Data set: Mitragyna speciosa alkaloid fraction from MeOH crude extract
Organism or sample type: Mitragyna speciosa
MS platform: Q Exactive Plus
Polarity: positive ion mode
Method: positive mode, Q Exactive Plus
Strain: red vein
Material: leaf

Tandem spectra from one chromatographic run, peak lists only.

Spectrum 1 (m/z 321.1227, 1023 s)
m/z	norm. int.
321.1233	100
307.1042	5
306.0992	25
233.2443	2

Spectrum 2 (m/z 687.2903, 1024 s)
m/z	norm. int.
687.2919	42
535.2466	9
398.2159	27
397.2121	100
395.1954	9
238.1434	12
227.1181	7
226.1439	8
163.0389	11
110.0964	6

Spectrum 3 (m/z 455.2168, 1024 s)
m/z	norm. int.
455.2179	100
453.2022	3
440.1892	2
439.1876	2
413.2644	2
286.1267	6
285.1231	25
267.1133	2
257.1280	3
107.9666	1

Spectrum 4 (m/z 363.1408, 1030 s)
m/z	norm. int.
363.1388	100
361.1491	1
329.1274	1
305.1280	1
290.1375	1
277.0953	1
231.1715	1
221.1057	1
182.0838	1

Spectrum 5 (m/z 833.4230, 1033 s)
m/z	norm. int.
400.2310	23
399.2277	100
367.2010	5
238.1438	10
226.1436	10
174.0912	25
110.0966	4

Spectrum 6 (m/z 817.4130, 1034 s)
m/z	norm. int.
817.4145	100
785.3896	3
593.2822	7
592.2778	18
564.2487	4
421.2080	9
420.2010	17
419.1942	13
193.0835	10
165.0524	3

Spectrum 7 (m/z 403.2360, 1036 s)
m/z	norm. int.
401.2336	100
240.1493	10
239.1469	9
228.1492	9
227.1469	10
176.0975	16
175.0946	31
174.0912	27
111.0998	6
110.0965	9

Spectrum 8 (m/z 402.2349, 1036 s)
m/z	norm. int.
402.2362	5
400.2309	100
239.1470	9
238.1437	6
227.1471	10
226.1435	9
176.0974	4
175.0947	24
174.0912	26
110.0965	8

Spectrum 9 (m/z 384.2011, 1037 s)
m/z	norm. int.
354.1893	6
353.1857	30
321.1589	11
312.1783	17
311.1751	100
279.1492	25
262.1465	19
233.1070	10
209.1072	6
75.0443	6

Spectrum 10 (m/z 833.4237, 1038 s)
m/z	norm. int.
436.1751	4
400.2311	22
399.2277	100
367.2015	5
238.1437	10
226.1436	11
174.0913	24
110.0965	4

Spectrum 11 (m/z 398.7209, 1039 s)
m/z	norm. int.
397.2119	6
367.2013	9
238.1436	30
226.1436	35
200.1069	7
175.0946	11
174.0912	100
159.0678	7
129.0545	8
110.0965	22

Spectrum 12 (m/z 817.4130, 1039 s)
m/z	norm. int.
817.4144	100
785.3865	3
593.2820	7
592.2780	19
564.2461	3
421.2075	12
420.2008	21
419.1928	16
193.0836	13
165.0524	4

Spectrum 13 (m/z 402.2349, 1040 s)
m/z	norm. int.
402.2368	5
400.2310	100
239.1470	11
238.1435	8
227.1471	13
226.1437	10
175.0947	34
174.0913	36
111.0999	5
110.0965	11

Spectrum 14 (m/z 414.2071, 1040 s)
m/z	norm. int.
414.2107	27
398.2163	14
397.2123	55
395.1978	11
238.1439	21
227.1180	16
226.1436	18
191.0897	11
190.0862	100
110.0965	17

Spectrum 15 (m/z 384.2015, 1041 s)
m/z	norm. int.
384.2008	17
353.1854	26
321.1595	6
312.1790	18
311.1753	100
279.1483	29
262.1458	18
233.1074	10
174.0911	8
75.0445	7

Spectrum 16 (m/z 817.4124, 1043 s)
m/z	norm. int.
817.4145	100
815.3975	3
593.2800	6
592.2773	14
564.2460	3
422.2135	2
421.2078	10
420.1998	20
419.1942	19
193.0837	9

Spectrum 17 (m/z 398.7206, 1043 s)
m/z	norm. int.
397.2120	10
367.2013	7
238.1436	30
226.1435	34
200.1069	8
175.0947	10
174.0912	100
159.0677	8
129.0545	8
110.0965	18

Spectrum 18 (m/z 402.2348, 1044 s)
m/z	norm. int.
402.2362	6
400.2310	100
239.1470	12
238.1435	7
227.1469	11
226.1437	9
176.0974	5
175.0947	31
174.0912	33
110.0965	10

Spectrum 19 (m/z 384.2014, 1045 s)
m/z	norm. int.
384.2009	82
382.1854	35
367.1635	22
353.1858	39
350.1575	28
311.1755	100
279.1494	33
239.1182	30
174.0913	48
160.0759	30

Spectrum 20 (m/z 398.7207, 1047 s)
m/z	norm. int.
397.2120	15
367.2014	7
238.1437	29
226.1436	33
200.1070	8
175.0948	11
174.0913	100
159.0679	7
129.0546	7
110.0965	18

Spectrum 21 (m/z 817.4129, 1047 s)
m/z	norm. int.
817.4147	100
785.3875	3
593.2820	8
592.2779	21
422.2139	3
421.2076	15
420.2004	25
419.1940	30
193.0833	12
165.0526	3

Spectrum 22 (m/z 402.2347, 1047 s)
m/z	norm. int.
402.2368	5
400.2311	100
239.1472	10
238.1438	7
227.1471	11
226.1437	10
176.0975	5
175.0947	27
174.0913	28
110.0966	8

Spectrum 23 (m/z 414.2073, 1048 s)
m/z	norm. int.
414.2113	28
398.2179	11
397.2127	48
395.1965	11
238.1437	18
227.1182	12
226.1439	14
191.0898	11
190.0863	100
110.0965	16

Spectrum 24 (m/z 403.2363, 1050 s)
m/z	norm. int.
401.2337	100
240.1495	9
239.1471	8
228.1493	9
227.1470	9
176.0975	15
175.0947	27
174.0913	25
111.0999	5
110.0965	9

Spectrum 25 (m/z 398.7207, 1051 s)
m/z	norm. int.
397.2121	16
367.2011	8
238.1436	27
226.1436	32
200.1067	8
175.0948	9
174.0912	100
159.0678	8
129.0546	7
110.0965	17

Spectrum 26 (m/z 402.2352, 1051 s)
m/z	norm. int.
402.2368	6
400.2311	100
368.2047	6
239.1471	13
238.1437	10
227.1471	13
226.1437	11
175.0948	35
174.0913	36
110.0965	11

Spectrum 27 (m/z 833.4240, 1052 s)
m/z	norm. int.
400.2309	23
399.2276	100
367.2011	5
238.1436	10
226.1437	11
174.0913	26
110.0965	4

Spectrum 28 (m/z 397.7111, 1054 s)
m/z	norm. int.
367.2010	9
328.1542	5
238.1435	29
226.1436	31
224.1278	6
200.1070	8
174.0912	100
159.0678	7
129.0546	7
110.0965	16

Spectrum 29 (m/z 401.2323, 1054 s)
m/z	norm. int.
401.2339	13
399.2276	100
239.1473	7
238.1436	20
227.1469	8
226.1437	22
175.0948	20
174.0913	69
129.0545	6
110.0965	15

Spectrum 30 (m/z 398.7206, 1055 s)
m/z	norm. int.
397.2126	14
367.2018	9
238.1436	30
226.1436	30
200.1070	8
175.0948	10
174.0913	100
159.0677	8
129.0545	8
110.0965	17
